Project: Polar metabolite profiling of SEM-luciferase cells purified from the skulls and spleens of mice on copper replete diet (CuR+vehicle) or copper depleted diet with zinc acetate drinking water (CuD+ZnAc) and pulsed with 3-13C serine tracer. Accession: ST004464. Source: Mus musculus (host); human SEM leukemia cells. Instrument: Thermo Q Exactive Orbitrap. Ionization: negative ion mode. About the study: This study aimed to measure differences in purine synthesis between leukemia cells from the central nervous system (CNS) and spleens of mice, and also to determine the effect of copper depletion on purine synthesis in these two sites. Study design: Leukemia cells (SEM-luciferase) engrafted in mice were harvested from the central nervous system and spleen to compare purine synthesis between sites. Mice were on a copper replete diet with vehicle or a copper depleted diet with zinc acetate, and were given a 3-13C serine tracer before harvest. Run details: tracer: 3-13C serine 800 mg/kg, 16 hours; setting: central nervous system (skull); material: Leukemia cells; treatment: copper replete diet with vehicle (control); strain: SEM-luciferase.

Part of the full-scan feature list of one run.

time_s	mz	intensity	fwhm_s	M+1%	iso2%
667	161.994	1.5e5	7	-	-
668	145.015	2.6e6	64	-	-
668	304.080	2.5e5	13	-	-
668	247.058	2.4e5	12	-	-
669	259.023	9.7e5	14	-	-
669	393.050	8.9e5	25	-	-
669	279.037	7.9e5	17	-	-
669	172.959	5.3e5	55	-	-
669	197.914	4.6e5	20	-	-
669	270.993	2.3e5	27	-	-
669	269.041	2.1e5	10	-	-
669	180.031	1.9e5	58	-	-
669	465.090	1.7e5	9	-	-
669	351.058	1.6e5	14	-	-
669	211.026	1.5e5	8	-	-
670	465.984	7.6e5	13	-	-
670	193.036	5.3e5	16	-	-
670	257.031	2.7e5	20	-	-
670	440.075	2.6e5	14	-	-
670	394.940	2.3e5	12	-	-
670	349.043	1.7e5	21	-	-
672	313.005	3.1e6	24	8	-
672	305.053	9.6e5	15	-	-
672	390.983	6.6e5	15	-	-
672	175.033	4.5e5	30	-	-
672	166.055	4.2e5	85	-	-
672	392.054	3.0e5	14	-	-
672	167.045	2.7e5	16	-	-
672	423.060	2.2e5	12	-	-
672	237.027	2.2e5	20	-	-
672	266.024	1.9e5	19	-	-
672	331.073	1.7e5	7	-	-
673	396.972	5.9e5	23	-	-
673	289.069	4.8e5	14	-	-
673	137.025	3.9e5	84	-	-
673	304.001	3.0e5	13	-	-
673	263.005	2.4e5	17	-	-
673	485.061	2.4e5	12	-	-
673	271.058	2.2e5	14	-	-
673	146.025	1.9e5	27	-	-
